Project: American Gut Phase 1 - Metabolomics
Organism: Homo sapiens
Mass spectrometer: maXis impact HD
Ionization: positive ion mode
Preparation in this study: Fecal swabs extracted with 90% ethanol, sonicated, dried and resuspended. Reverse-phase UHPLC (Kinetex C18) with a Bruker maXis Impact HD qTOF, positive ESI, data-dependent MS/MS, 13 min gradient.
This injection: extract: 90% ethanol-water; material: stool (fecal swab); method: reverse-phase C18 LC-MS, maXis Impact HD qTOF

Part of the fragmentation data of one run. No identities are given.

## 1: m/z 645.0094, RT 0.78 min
<331.938, 32> / <343.060, 37> / <358.815, 25> / <434.936, 24> / <464.931, 21> / <540.285, 22> / <601.405, 17> / <635.056, 24> / <645.013, 100>

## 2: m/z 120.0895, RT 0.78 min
<96.997, 42> / <103.051, 100>

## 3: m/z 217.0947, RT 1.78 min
<114.096, 100> / <174.954, 93> / <193.002, 100> / <193.959, 78>

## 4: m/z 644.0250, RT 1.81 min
<185.954, 81> / <258.051, 57> / <294.073, 81> / <382.970, 100> / <419.759, 49> / <433.843, 54> / <441.994, 95> / <471.273, 76> / <477.794, 49> / <497.271, 54>
<497.989, 76> / <517.197, 51> / <529.761, 86> / <541.975, 51> / <557.154, 51> / <560.855, 51> / <561.315, 84> / <571.716, 76> / <590.821, 68> / <602.040, 49>
<623.085, 62> / <625.195, 78>

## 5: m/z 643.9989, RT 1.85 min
<230.967, 55> / <240.120, 87> / <263.024, 71> / <265.160, 61> / <311.009, 71> / <341.228, 55> / <387.829, 97> / <435.040, 77> / <458.816, 61> / <494.772, 87>
<528.015, 58> / <538.686, 97> / <587.353, 68> / <602.011, 100>

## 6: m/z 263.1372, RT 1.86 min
<172.953, 15> / <204.933, 14> / <228.084, 13> / <261.078, 13> / <261.133, 100>

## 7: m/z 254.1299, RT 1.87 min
<89.058, 36> / <90.063, 7> / <103.038, 65> / <107.069, 6> / <121.083, 4> / <131.066, 12> / <131.929, 6> / <133.087, 45> / <136.007, 4> / <147.031, 7>
<147.068, 7> / <154.111, 6> / <170.911, 4> / <177.111, 16> / <186.015, 5> / <195.122, 8> / <207.117, 24> / <211.859, 5> / <212.959, 5> / <231.930, 6>
<235.118, 5> / <239.149, 100>

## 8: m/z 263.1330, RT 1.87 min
<118.920, 5> / <193.067, 9> / <220.066, 5> / <233.067, 5> / <235.987, 5> / <261.089, 5> / <261.130, 100>

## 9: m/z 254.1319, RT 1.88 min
<87.042, 5> / <89.058, 19> / <95.034, 4> / <103.038, 23> / <103.072, 4> / <105.030, 4> / <107.068, 4> / <121.047, 5> / <121.088, 8> / <131.034, 5>
<132.072, 4> / <133.084, 25> / <134.090, 4> / <147.062, 14> / <151.097, 5> / <177.101, 6> / <191.083, 5> / <198.933, 4> / <202.975, 7> / <207.122, 12>
<235.120, 6> / <239.149, 100>

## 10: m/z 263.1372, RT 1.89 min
<132.962, 4> / <176.078, 3> / <205.193, 4> / <216.030, 4> / <259.192, 3> / <261.132, 100> / <263.135, 32>

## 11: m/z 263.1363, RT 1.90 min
<142.049, 3> / <192.082, 2> / <234.986, 3> / <235.173, 2> / <236.930, 3> / <238.911, 2> / <247.009, 3> / <257.935, 2> / <261.129, 100> / <263.135, 25>

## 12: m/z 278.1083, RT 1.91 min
<114.063, 7> / <119.028, 9> / <173.078, 7> / <174.111, 8> / <199.092, 11> / <241.054, 7> / <243.097, 5> / <254.946, 6> / <276.114, 100>
